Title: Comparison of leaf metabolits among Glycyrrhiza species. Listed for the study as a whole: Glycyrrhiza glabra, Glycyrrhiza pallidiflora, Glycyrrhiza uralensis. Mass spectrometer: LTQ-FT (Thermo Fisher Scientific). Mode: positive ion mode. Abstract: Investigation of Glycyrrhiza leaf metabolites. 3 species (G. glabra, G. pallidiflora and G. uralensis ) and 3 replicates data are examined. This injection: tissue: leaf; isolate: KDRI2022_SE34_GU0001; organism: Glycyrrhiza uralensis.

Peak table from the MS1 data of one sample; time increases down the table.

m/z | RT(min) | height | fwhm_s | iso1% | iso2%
810.416 | 3.25 | 1.5e5 | 13 | 90 | -
609.288 | 5.05 | 1.7e6 | 11 | 24 | -
810.434 | 5.05 | 7.5e5 | 8 | - | -
280.994 | 5.12 | 9.9e4 | 6 | - | -
544.730 | 5.62 | 1.3e5 | 12 | - | -
374.809 | 5.65 | 3.1e5 | 15 | 4 | 20
626.693 | 5.65 | 2.1e5 | 12 | 6 | 46
710.655 | 5.65 | 1.8e5 | 12 | 13 | 74
206.886 | 5.65 | 1.0e5 | 12 | - | -
794.617 | 5.68 | 1.0e5 | 12 | 18 | 55
292.846 | 5.68 | 1.0e5 | 10 | - | -
374.810 | 5.70 | 2.8e5 | 6 | - | -
290.847 | 5.70 | 2.5e5 | 13 | - | -
542.732 | 5.70 | 2.1e5 | 12 | - | -
458.770 | 5.70 | 1.9e5 | 12 | 7 | 58
616.664 | 5.72 | 1.2e5 | 4 | - | -
206.886 | 5.72 | 1.2e5 | 6 | - | -
564.214 | 6.08 | 2.7e5 | 9 | 24 | -
490.177 | 6.08 | 1.2e5 | 9 | 18 | -
455.117 | 6.08 | 1.1e5 | 11 | - | -
439.143 | 6.08 | 1.0e5 | 11 | 10 | -
504.193 | 6.12 | 2.3e5 | 9 | 21 | -
527.159 | 6.28 | 2.1e5 | 10 | 16 | -
522.203 | 6.28 | 1.7e5 | 15 | 22 | -
381.079 | 6.31 | 1.5e5 | 8 | 13 | 7
519.178 | 6.34 | 1.7e5 | 8 | - | -
702.267 | 6.37 | 3.5e5 | 20 | 25 | 7
707.222 | 6.37 | 2.9e5 | 21 | - | -
1044.384 | 6.37 | 1.8e5 | 14 | 41 | 13
360.150 | 6.41 | 5.8e5 | 20 | 12 | 3
325.113 | 6.41 | 3.0e5 | 10 | 8 | -
360.141 | 6.41 | 1.4e5 | 20 | 16 | -
365.106 | 6.43 | 3.1e5 | 21 | 13 | -
458.187 | 6.49 | 1.2e5 | 7 | 24 | -
264.072 | 6.52 | 2.7e5 | 12 | 10 | -
628.170 | 6.57 | 2.1e5 | 12 | 23 | 5
623.215 | 6.57 | 1.8e5 | 10 | 25 | 6
275.103 | 6.66 | 1.4e5 | 7 | - | -
471.096 | 6.75 | 3.4e5 | 12 | 17 | -
242.087 | 6.78 | 1.2e5 | 20 | 9 | -
247.042 | 6.78 | 1.1e5 | 12 | 12 | -
457.117 | 6.88 | 1.9e5 | 8 | - | -
662.214 | 7.01 | 5.0e5 | 9 | 26 | 5
667.170 | 7.01 | 2.4e5 | 11 | 31 | -
624.235 | 7.01 | 1.2e5 | 7 | - | -
340.124 | 7.07 | 1.8e5 | 7 | - | -
376.038 | 7.40 | 1.7e5 | 46 | 20 | -
376.038 | 7.55 | 1.6e5 | 218 | - | -
664.117 | 9.68 | 1.0e5 | 6 | - | -
641.191 | 13.55 | 1.0e5 | 9 | - | -
376.039 | 14.40 | 1.1e5 | 7 | 21 | -
376.038 | 14.64 | 1.3e5 | 40 | 22 | 2
376.038 | 15.16 | 1.2e5 | 9 | 19 | -
611.140 | 15.45 | 1.0e5 | 12 | 41 | 6
376.038 | 15.76 | 1.3e5 | 44 | - | -
376.038 | 16.84 | 1.5e5 | 70 | 20 | -
376.038 | 17.15 | 1.5e5 | 7 | 20 | -
395.059 | 17.57 | 1.3e5 | 54 | 17 | -
595.145 | 18.06 | 2.6e5 | 12 | 46 | 6
395.059 | 18.93 | 2.1e5 | 25 | 16 | 3
376.038 | 18.93 | 1.7e5 | 144 | - | -
767.129 | 18.93 | 1.6e5 | 22 | 28 | 7
390.103 | 18.93 | 1.0e5 | 27 | 11 | -
595.145 | 19.25 | 9.9e4 | 26 | 40 | 6
767.202 | 19.37 | 1.1e5 | 15 | 30 | 9
347.131 | 19.64 | 1.1e5 | 10 | 16 | -
376.038 | 19.79 | 1.5e5 | 18 | - | -
376.038 | 20.52 | 1.7e5 | 38 | - | -
395.059 | 20.57 | 2.5e5 | 21 | 14 | 3
390.103 | 20.57 | 1.6e5 | 21 | 13 | 3
767.129 | 20.57 | 1.0e5 | 20 | 28 | 9
577.167 | 20.83 | 1.1e5 | 11 | 24 | -
205.097 | 20.87 | 1.7e5 | 11 | 13 | -
573.266 | 20.93 | 1.8e5 | 10 | 25 | -
205.097 | 20.99 | 1.7e5 | 12 | 13 | -
883.210 | 21.23 | 1.1e5 | 20 | 47 | 12
875.211 | 21.62 | 1.2e5 | 11 | 42 | 13
323.074 | 21.89 | 2.2e5 | 19 | 18 | -
623.159 | 21.89 | 1.7e5 | 14 | 25 | 6
318.119 | 21.89 | 1.0e5 | 19 | 16 | -
579.150 | 21.92 | 7.9e5 | 22 | 27 | 6
579.127 | 21.92 | 1.1e5 | 22 | 26 | -
235.181 | 22.07 | 1.0e5 | 85 | 17 | -
613.177 | 22.14 | 3.8e5 | 16 | 28 | 5
635.159 | 22.14 | 1.3e5 | 16 | 26 | -
727.209 | 22.14 | 1.1e5 | 10 | 34 | -
235.181 | 22.14 | 1.0e5 | 8 | 17 | -
729.152 | 22.31 | 2.5e5 | 11 | 35 | 6
374.108 | 22.31 | 1.2e5 | 30 | 13 | -
735.139 | 22.33 | 1.5e5 | 21 | 31 | 9
379.064 | 22.33 | 1.3e5 | 32 | 17 | -
235.181 | 22.48 | 1.1e5 | 25 | - | -
376.038 | 22.51 | 1.9e5 | 41 | - | -
403.158 | 22.77 | 1.7e5 | 13 | 14 | -
398.202 | 22.77 | 1.5e5 | 13 | 22 | -
773.214 | 22.92 | 3.8e5 | 13 | 44 | 9
235.181 | 23.03 | 1.0e5 | 21 | 14 | -
627.156 | 23.09 | 3.5e5 | 10 | 20 | 5
376.039 | 23.22 | 1.5e5 | 5 | - | -
344.134 | 23.29 | 4.1e5 | 16 | 1 | 2
349.090 | 23.29 | 3.5e5 | 16 | 13 | -
670.235 | 23.29 | 1.5e5 | 8 | 37 | 5
675.190 | 23.29 | 1.5e5 | 8 | 22 | 8
439.218 | 23.40 | 1.3e5 | 10 | 20 | -
461.200 | 23.40 | 1.3e5 | 10 | 16 | -
456.244 | 23.43 | 1.5e5 | 8 | 17 | -
597.182 | 23.46 | 1.8e5 | 13 | 40 | 5
619.164 | 23.46 | 1.4e5 | 11 | 25 | -
611.161 | 23.58 | 3.6e5 | 11 | 36 | 5
235.180 | 23.58 | 1.1e5 | 15 | - | -
376.038 | 23.60 | 2.0e5 | 113 | - | -
378.035 | 23.60 | 1.7e5 | 757 | 16 | 35
373.113 | 23.70 | 2.0e5 | 6 | 25 | -
433.134 | 23.70 | 1.1e5 | 14 | 18 | -
376.039 | 23.72 | 2.0e5 | 6 | 21 | -
867.215 | 23.72 | 1.2e5 | 21 | 59 | 14
235.180 | 23.72 | 1.1e5 | 25 | - | -
757.220 | 23.88 | 1.5e5 | 11 | 24 | -
420.187 | 23.93 | 2.4e5 | 9 | 13 | -
425.142 | 23.93 | 1.1e5 | 10 | 21 | -
565.156 | 23.96 | 1.1e5 | 22 | 24 | 5
605.148 | 23.99 | 2.9e5 | 22 | 25 | -
583.143 | 23.99 | 1.1e5 | 22 | 21 | -
583.166 | 24.02 | 8.1e5 | 22 | 23 | 5
235.181 | 24.02 | 1.0e5 | 15 | - | -
291.086 | 24.14 | 1.3e5 | 15 | 21 | -
735.139 | 24.21 | 2.2e5 | 15 | 32 | 10
713.157 | 24.23 | 1.4e6 | 14 | 24 | 6
713.123 | 24.23 | 2.4e5 | 14 | 30 | 6
713.143 | 24.23 | 2.2e5 | 14 | 23 | -
406.207 | 24.36 | 1.3e5 | 12 | 23 | -
384.223 | 24.45 | 9.9e4 | 9 | 21 | -
235.181 | 24.48 | 1.0e5 | 26 | - | -
757.220 | 24.55 | 3.4e5 | 10 | 28 | 8
779.202 | 24.55 | 9.9e4 | 10 | 28 | -
595.166 | 24.68 | 2.3e5 | 11 | 38 | -
374.145 | 24.72 | 2.1e5 | 9 | 10 | -
611.161 | 24.75 | 1.4e5 | 10 | 31 | -
379.100 | 24.75 | 1.4e5 | 14 | 17 | -
235.181 | 24.77 | 1.1e5 | 31 | - | -
307.093 | 24.89 | 1.3e5 | 35 | 12 | -
235.181 | 24.89 | 1.0e5 | 6 | 17 | -
581.150 | 25.03 | 1.2e5 | 10 | 23 | -
411.163 | 25.15 | 4.6e5 | 7 | 18 | -
411.151 | 25.18 | 1.0e5 | 13 | 15 | -
406.207 | 25.20 | 4.3e5 | 11 | 23 | 2
1005.323 | 25.20 | 1.4e5 | 11 | 50 | 19
794.382 | 25.20 | 1.4e5 | 8 | 37 | -
799.337 | 25.20 | 1.2e5 | 10 | 39 | -
595.166 | 25.22 | 2.6e6 | 13 | 41 | 5
595.143 | 25.22 | 5.6e5 | 13 | 37 | 4
617.148 | 25.22 | 3.0e5 | 15 | 27 | 8
596.160 | 25.22 | 9.8e4 | 10 | 12 | 8
1189.325 | 25.25 | 2.0e5 | 10 | 56 | 25
1211.307 | 25.25 | 1.2e5 | 13 | 60 | 24
235.181 | 25.25 | 1.1e5 | 13 | - | -
400.218 | 25.36 | 4.3e5 | 10 | 18 | -
405.173 | 25.36 | 3.8e5 | 10 | 12 | -
782.403 | 25.36 | 2.0e5 | 8 | 37 | 7
787.358 | 25.36 | 1.7e5 | 8 | 35 | 14
235.180 | 25.46 | 1.1e5 | 17 | - | -
581.151 | 25.61 | 1.2e6 | 17 | 23 | 4
603.133 | 25.61 | 2.0e5 | 17 | 28 | 5
581.128 | 25.61 | 1.8e5 | 15 | 18 | 4
465.173 | 25.93 | 9.7e4 | 14 | 30 | -
497.200 | 25.99 | 1.7e5 | 14 | 20 | -
492.244 | 25.99 | 1.6e5 | 14 | 27 | -
565.156 | 26.08 | 1.0e5 | 16 | 26 | 5
451.124 | 26.18 | 1.2e5 | 9 | 12 | -
697.162 | 26.21 | 9.1e5 | 12 | 47 | 9
719.144 | 26.21 | 2.9e5 | 11 | 33 | 11
697.129 | 26.21 | 1.8e5 | 11 | 48 | 9
235.181 | 26.21 | 1.2e5 | 106 | - | -
473.106 | 26.21 | 1.0e5 | 14 | - | -
376.038 | 26.26 | 2.1e5 | 17 | 19 | 2
610.285 | 26.60 | 1.2e5 | 118 | - | -
235.181 | 26.63 | 9.8e4 | 7 | 13 | -
565.156 | 26.65 | 8.0e5 | 12 | 25 | 4
587.138 | 26.65 | 1.7e5 | 10 | 24 | 5
565.134 | 26.65 | 1.4e5 | 10 | 23 | 5
235.181 | 26.85 | 1.0e5 | 7 | - | -
587.138 | 27.18 | 6.6e5 | 21 | 22 | -
587.114 | 27.18 | 1.0e5 | 21 | 22 | -
1151.287 | 27.21 | 2.7e5 | 16 | 56 | 25
584.129 | 27.21 | 1.9e5 | 18 | 67 | -
565.156 | 27.23 | 5.6e6 | 14 | 28 | 5
565.134 | 27.23 | 1.3e6 | 14 | 27 | 4
1129.305 | 27.23 | 5.0e5 | 14 | 53 | -
282.572 | 27.23 | 3.7e5 | 7 | - | -
566.151 | 27.23 | 1.8e5 | 12 | 13 | 5
282.576 | 27.25 | 1.6e5 | 11 | 32 | -
565.144 | 27.30 | 5.2e5 | 15 | - | -
565.166 | 27.30 | 5.0e5 | 14 | 27 | 5
282.578 | 27.30 | 2.5e5 | 11 | 20 | -
565.175 | 27.30 | 1.1e5 | 11 | 20 | 23
376.038 | 27.34 | 1.7e5 | 15 | - | -
282.580 | 27.34 | 1.7e5 | 14 | - | -
588.141 | 27.37 | 1.3e5 | 10 | 21 | -
235.180 | 27.51 | 1.2e5 | 16 | - | -
410.202 | 27.53 | 1.5e5 | 10 | 16 | -
415.158 | 27.53 | 1.3e5 | 11 | 15 | -
393.176 | 27.53 | 1.0e5 | 11 | 22 | -
627.156 | 27.58 | 2.0e5 | 9 | 22 | 4
681.167 | 27.61 | 4.0e5 | 11 | 29 | 6
376.038 | 27.61 | 1.9e5 | 12 | - | -
412.218 | 27.61 | 1.6e5 | 11 | 18 | -
417.173 | 27.61 | 1.1e5 | 11 | 16 | -
703.149 | 27.61 | 9.9e4 | 11 | 37 | -
355.103 | 27.69 | 1.6e5 | 9 | - | -
667.151 | 27.84 | 1.1e5 | 11 | 39 | -
681.167 | 27.91 | 3.0e5 | 12 | 29 | 7
235.181 | 27.91 | 1.1e5 | 26 | - | -
847.252 | 27.95 | 3.5e5 | 9 | 41 | 9
869.234 | 27.95 | 1.1e5 | 9 | 33 | 8
235.181 | 28.02 | 1.1e5 | 32 | - | -
627.156 | 28.04 | 5.4e5 | 11 | 21 | 4
565.134 | 28.04 | 1.4e5 | 11 | 21 | -
649.138 | 28.04 | 1.1e5 | 13 | 38 | -
565.156 | 28.07 | 7.8e5 | 11 | 27 | 4
587.137 | 28.07 | 1.8e5 | 13 | 25 | -
393.176 | 28.13 | 1.1e5 | 14 | 20 | -
410.202 | 28.16 | 1.6e5 | 14 | 14 | -
415.158 | 28.16 | 1.2e5 | 12 | 22 | -
681.167 | 28.22 | 1.9e5 | 12 | 28 | 6
698.194 | 28.22 | 1.3e5 | 12 | 26 | -
426.176 | 28.27 | 1.4e5 | 11 | 24 | -
431.132 | 28.27 | 9.7e4 | 13 | 21 | -
441.103 | 28.48 | 1.1e5 | 8 | 25 | -
624.287 | 28.55 | 1.8e5 | 11 | 31 | -
629.242 | 28.55 | 1.3e5 | 11 | 31 | 4
492.244 | 28.66 | 2.4e5 | 11 | 26 | -
497.200 | 28.66 | 2.0e5 | 11 | 24 | -
713.156 | 28.72 | 1.3e6 | 11 | 23 | 6
735.139 | 28.72 | 2.7e5 | 13 | 28 | 8
713.123 | 28.72 | 2.1e5 | 11 | 32 | 6
713.143 | 28.72 | 2.0e5 | 11 | 23 | -
235.181 | 28.89 | 1.0e5 | 7 | - | -
376.038 | 28.98 | 2.0e5 | 96 | 21 | -
495.184 | 29.00 | 1.4e5 | 12 | 22 | -
490.229 | 29.00 | 1.4e5 | 12 | 26 | -
235.181 | 29.03 | 1.3e5 | 52 | 19 | -
393.176 | 29.03 | 9.9e4 | 7 | 19 | -
481.098 | 29.07 | 1.3e6 | 12 | 23 | 2
503.080 | 29.07 | 3.3e5 | 13 | 23 | 3
481.083 | 29.07 | 2.6e5 | 10 | 20 | -
983.172 | 29.07 | 1.9e5 | 10 | 47 | 17
481.092 | 29.07 | 1.8e5 | 13 | 27 | 14
410.202 | 29.07 | 1.2e5 | 12 | 13 | -
235.181 | 29.10 | 1.1e5 | 6 | - | -
697.162 | 29.20 | 5.8e5 | 10 | 41 | 7
719.144 | 29.20 | 1.4e5 | 12 | 40 | 14
697.129 | 29.20 | 1.0e5 | 10 | 43 | 10
376.038 | 29.38 | 2.0e5 | 49 | 17 | -
235.180 | 29.38 | 1.1e5 | 17 | - | -
713.157 | 29.41 | 1.0e5 | 10 | 21 | -
535.145 | 29.59 | 4.1e5 | 10 | 20 | 3
729.152 | 29.59 | 2.2e5 | 10 | 39 | 6
454.171 | 29.62 | 1.1e5 | 8 | - | -
651.156 | 29.69 | 6.5e5 | 11 | 46 | 8
651.128 | 29.69 | 1.2e5 | 11 | 44 | 5
673.138 | 29.69 | 1.1e5 | 9 | 42 | 5
890.309 | 29.71 | 1.1e5 | 13 | - | -
235.181 | 29.74 | 1.4e5 | 17 | 14 | -
454.171 | 29.80 | 2.1e5 | 14 | - | -
437.144 | 29.80 | 1.9e5 | 15 | - | -
624.287 | 29.80 | 1.3e5 | 14 | 28 | -
521.097 | 29.83 | 1.1e5 | 21 | - | -
709.198 | 29.99 | 1.3e5 | 10 | 29 | 5
651.156 | 30.02 | 4.5e5 | 11 | 46 | 8
589.080 | 30.02 | 2.2e5 | 13 | 22 | 6
567.098 | 30.04 | 7.6e5 | 12 | 19 | 5
567.077 | 30.04 | 1.2e5 | 12 | 21 | -
374.145 | 30.11 | 8.9e5 | 12 | 14 | 1
379.100 | 30.11 | 5.6e5 | 14 | 17 | 2
730.256 | 30.11 | 4.6e5 | 9 | 26 | 5
735.212 | 30.11 | 4.3e5 | 11 | 36 | 7
713.229 | 30.11 | 3.0e5 | 9 | 29 | 9
599.198 | 30.11 | 2.2e5 | 8 | 34 | -
374.135 | 30.11 | 1.8e5 | 14 | 14 | -
379.090 | 30.11 | 1.2e5 | 12 | 17 | -
735.176 | 30.11 | 1.1e5 | 11 | 28 | 10
730.221 | 30.11 | 1.0e5 | 11 | 34 | -
376.038 | 30.17 | 2.2e5 | 11 | 5 | -
497.200 | 30.17 | 1.3e5 | 11 | 23 | -
492.244 | 30.22 | 2.1e5 | 10 | 18 | -
305.580 | 30.22 | 1.1e5 | 6 | - | -
235.181 | 30.25 | 1.2e5 | 83 | 16 | -
611.161 | 30.30 | 4.2e6 | 14 | 40 | 6
611.137 | 30.30 | 8.7e5 | 12 | 35 | 5
633.143 | 30.30 | 6.3e5 | 18 | 19 | -
1243.299 | 30.30 | 3.5e5 | 14 | 63 | 26
1221.316 | 30.30 | 3.0e5 | 10 | 59 | 24
305.581 | 30.30 | 1.9e5 | 9 | 44 | -
633.116 | 30.30 | 1.4e5 | 17 | 23 | 5
305.574 | 30.30 | 1.3e5 | 12 | 53 | -
630.636 | 30.30 | 1.2e5 | 15 | - | -
235.181 | 30.30 | 1.0e5 | 7 | - | -
933.252 | 30.32 | 1.3e5 | 12 | 39 | 10
630.135 | 30.37 | 1.8e5 | 14 | - | -
376.038 | 30.42 | 1.8e5 | 21 | - | -
235.181 | 30.55 | 1.1e5 | 6 | - | -
433.113 | 30.63 | 2.0e5 | 12 | 23 | -
487.215 | 30.77 | 1.8e5 | 12 | 21 | -
482.260 | 30.77 | 1.1e5 | 10 | 25 | -
376.038 | 30.84 | 2.0e5 | 24 | - | -
376.038 | 31.05 | 1.8e5 | 8 | 22 | -
433.113 | 31.15 | 3.7e5 | 11 | 19 | 2
235.180 | 31.22 | 1.1e5 | 20 | - | -
235.181 | 31.45 | 1.2e5 | 22 | - | -
376.038 | 31.48 | 2.1e5 | 31 | 19 | -
488.088 | 31.57 | 1.1e5 | 7 | - | -
951.160 | 31.60 | 1.0e5 | 27 | - | -
487.085 | 31.64 | 7.4e5 | 30 | - | -
929.200 | 31.64 | 2.6e5 | 26 | 50 | 16
484.077 | 31.64 | 1.4e5 | 29 | 48 | -
376.038 | 31.73 | 1.9e5 | 11 | - | -
235.181 | 31.73 | 1.2e5 | 25 | - | -
716.125 | 31.73 | 1.1e5 | 27 | 68 | -
465.103 | 31.76 | 3.3e6 | 7 | 26 | 3
951.182 | 31.76 | 5.4e5 | 27 | 46 | 13
951.122 | 31.76 | 1.2e5 | 27 | 40 | -
465.089 | 31.80 | 5.4e5 | 15 | 21 | 2
232.552 | 31.80 | 1.6e5 | 10 | - | -
595.166 | 31.82 | 3.8e5 | 14 | 45 | 5
303.050 | 31.82 | 1.7e5 | 11 | 17 | -
466.106 | 31.85 | 9.1e5 | 10 | 8 | -
465.110 | 31.85 | 3.3e5 | 16 | - | -
457.241 | 32.01 | 1.1e5 | 6 | 17 | -
441.103 | 32.18 | 4.4e5 | 10 | 17 | -
376.038 | 32.18 | 1.9e5 | 41 | - | -
463.085 | 32.18 | 1.3e5 | 9 | 17 | -
235.181 | 32.30 | 1.0e5 | 6 | - | -
595.166 | 32.45 | 1.7e6 | 12 | 42 | 5
617.148 | 32.48 | 7.4e5 | 12 | 23 | 5
595.143 | 32.48 | 3.5e5 | 11 | 38 | 4
595.178 | 32.48 | 1.8e5 | 11 | 19 | 47
1211.307 | 32.48 | 1.7e5 | 11 | 54 | 19
614.140 | 32.48 | 1.5e5 | 11 | 70 | -
1189.325 | 32.48 | 1.5e5 | 11 | 69 | 24
617.123 | 32.48 | 1.3e5 | 12 | 27 | 20
617.138 | 32.48 | 1.1e5 | 12 | 19 | 23
609.281 | 32.61 | 3.1e5 | 61 | - | -
376.038 | 32.61 | 2.1e5 | 18 | 22 | 2
810.416 | 32.61 | 1.4e5 | 61 | 91 | -
235.181 | 32.64 | 1.2e5 | 7 | - | -
707.180 | 32.70 | 2.6e5 | 10 | 33 | 10
685.199 | 32.74 | 7.2e5 | 10 | 32 | 8
685.167 | 32.74 | 2.0e5 | 10 | 29 | 6
685.187 | 32.74 | 1.6e5 | 10 | 24 | -
476.213 | 32.76 | 2.3e5 | 10 | 20 | -
481.168 | 32.76 | 1.9e5 | 10 | 12 | -
438.234 | 32.76 | 1.7e5 | 12 | 15 | -
235.181 | 32.79 | 1.4e5 | 34 | 16 | -
1031.265 | 32.79 | 1.1e5 | 6 | - | -
625.177 | 32.81 | 1.5e5 | 17 | 22 | 8
275.546 | 32.83 | 1.2e5 | 7 | 26 | -
376.038 | 32.86 | 2.4e5 | 18 | 18 | -
551.103 | 32.88 | 5.2e6 | 15 | 25 | 3
551.084 | 32.88 | 8.2e5 | 12 | 26 | 2
551.096 | 32.88 | 7.5e5 | 10 | 21 | 2
275.552 | 32.88 | 2.9e5 | 11 | 19 | -
235.181 | 32.88 | 1.4e5 | 11 | 16 | -
574.089 | 32.88 | 1.3e5 | 20 | - | -
275.554 | 32.88 | 1.1e5 | 12 | 23 | -
1101.202 | 32.90 | 5.6e5 | 12 | 49 | 21
573.064 | 32.92 | 1.1e5 | 18 | - | -
551.122 | 32.92 | 9.9e4 | 15 | 15 | -
573.086 | 32.95 | 6.0e5 | 20 | - | -
1123.184 | 32.95 | 4.1e5 | 17 | 54 | -
570.077 | 32.97 | 1.1e5 | 17 | 75 | -
433.113 | 33.09 | 2.4e5 | 11 | 20 | -
589.192 | 33.14 | 2.4e5 | 11 | 24 | 4
581.114 | 33.14 | 1.7e5 | 10 | 19 | -
624.229 | 33.14 | 1.6e5 | 11 | 33 | -
629.185 | 33.14 | 1.3e5 | 11 | 34 | -
435.092 | 33.14 | 1.2e5 | 12 | 17 | -
503.210 | 33.28 | 1.5e5 | 11 | 27 | -
498.255 | 33.28 | 1.2e5 | 9 | 26 | -
376.038 | 33.36 | 2.0e5 | 16 | 22 | -
235.181 | 33.36 | 1.3e5 | 13 | 14 | -
533.129 | 33.38 | 1.2e5 | 10 | 17 | -
833.249 | 33.40 | 1.1e5 | 9 | 39 | 11
449.108 | 33.43 | 7.9e5 | 12 | 16 | 2
471.090 | 33.43 | 4.6e5 | 12 | 24 | 2
828.294 | 33.43 | 2.0e5 | 9 | 37 | 10
631.203 | 33.43 | 1.7e5 | 10 | 33 | -
919.192 | 33.43 | 1.6e5 | 10 | 46 | 14
449.094 | 33.43 | 1.4e5 | 12 | 21 | -
376.038 | 33.65 | 2.1e5 | 56 | - | -
388.160 | 33.67 | 2.9e5 | 11 | 14 | -
393.116 | 33.67 | 1.8e5 | 11 | 19 | -
463.124 | 33.81 | 1.6e5 | 10 | 21 | -
235.181 | 33.92 | 1.0e5 | 5 | - | -
573.086 | 33.98 | 1.0e5 | 11 | 20 | -
551.104 | 34.00 | 4.9e5 | 10 | 28 | 3
1021.187 | 34.02 | 9.7e4 | 10 | 52 | -
449.108 | 34.05 | 2.0e6 | 8 | 25 | 2
471.090 | 34.05 | 6.6e5 | 13 | 24 | 2
919.192 | 34.05 | 3.8e5 | 10 | 48 | 17
449.094 | 34.05 | 3.6e5 | 11 | 22 | -
